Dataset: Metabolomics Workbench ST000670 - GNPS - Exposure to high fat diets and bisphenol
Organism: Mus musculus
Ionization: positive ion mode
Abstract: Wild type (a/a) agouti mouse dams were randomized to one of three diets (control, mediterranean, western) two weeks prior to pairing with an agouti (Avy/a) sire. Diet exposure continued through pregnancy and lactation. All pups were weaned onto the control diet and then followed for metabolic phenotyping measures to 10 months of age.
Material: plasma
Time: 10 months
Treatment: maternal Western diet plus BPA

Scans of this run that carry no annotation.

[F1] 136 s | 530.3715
184.073 20
274.274 3
291.290 2
341.306 11
347.313 4
369.225 2
471.302 22
504.345 8
522.354 80
523.353 7
530.378 100

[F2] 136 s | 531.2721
117.071 2
119.085 72
133.065 15
135.080 2
170.117 2
184.073 2
235.150 4
237.164 2
263.128 5
274.274 5
275.276 2
285.282 1
291.284 2
307.119 5
327.258 2
341.305 17
342.309 4
347.312 8
348.320 3
369.229 3
370.262 5
397.202 11
397.239 2
411.182 7
471.306 42
472.313 6
504.342 7
514.373 5
522.354 46
523.360 3
531.273 100

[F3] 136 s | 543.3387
119.086 2
170.116 3
235.148 2
240.096 5
263.126 6
307.117 6
327.255 3
341.306 13
342.307 8
347.314 4
370.256 6
397.200 5
411.190 4
471.301 29
471.334 2
472.309 15
484.257 5
505.344 4
506.293 3
506.359 4
514.402 2
520.705 2
522.349 14
530.379 62
531.168 4
531.192 2
531.272 100
531.385 65

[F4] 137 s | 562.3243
146.982 11
162.955 4
341.304 50
487.279 72
503.251 25
544.600 2
546.351 94
562.325 100

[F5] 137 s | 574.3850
162.956 3
184.073 6
341.303 11
363.299 2
487.277 20
503.252 30
546.352 34
562.323 100
574.385 34

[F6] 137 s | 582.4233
184.072 47
341.306 3
487.275 8
503.254 7
506.363 3
524.370 100
546.354 11
556.378 3
562.324 30
574.386 24
582.424 15

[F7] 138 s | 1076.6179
184.072 5
487.284 3
524.370 16
546.352 43
617.179 8
633.460 3
677.475 8
1047.733 100
1048.746 3
1076.616 15

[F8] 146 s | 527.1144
86.097 2
104.107 15
105.110 6
125.000 7
184.073 100
185.076 48
186.077 42
187.080 5
342.309 4
343.309 5
507.362 4
508.367 37
509.369 30
525.371 4

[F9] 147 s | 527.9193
104.107 10
105.111 4
124.998 6
184.073 80
185.076 41
186.077 44
187.079 13
260.115 4
341.293 3
342.308 6
343.311 3
344.319 7
507.361 4
508.365 19
509.367 52
510.362 5
525.369 4
525.693 5
526.375 100

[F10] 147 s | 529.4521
184.073 11
185.076 6
186.077 8
187.079 3
344.314 2
508.372 3
509.367 10
510.388 5
526.376 16
526.409 2
527.377 100

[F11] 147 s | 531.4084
104.108 2
119.085 22
133.064 5
161.018 3
184.073 7
185.076 6
341.310 3
342.311 4
343.319 2
397.204 4
471.305 2
472.306 19
507.373 3
508.370 8
509.365 8
526.383 12
527.379 100
528.381 38
529.379 22

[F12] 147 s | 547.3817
104.107 10
105.111 2
146.981 4
342.308 6
487.278 16
488.283 100
545.402 42
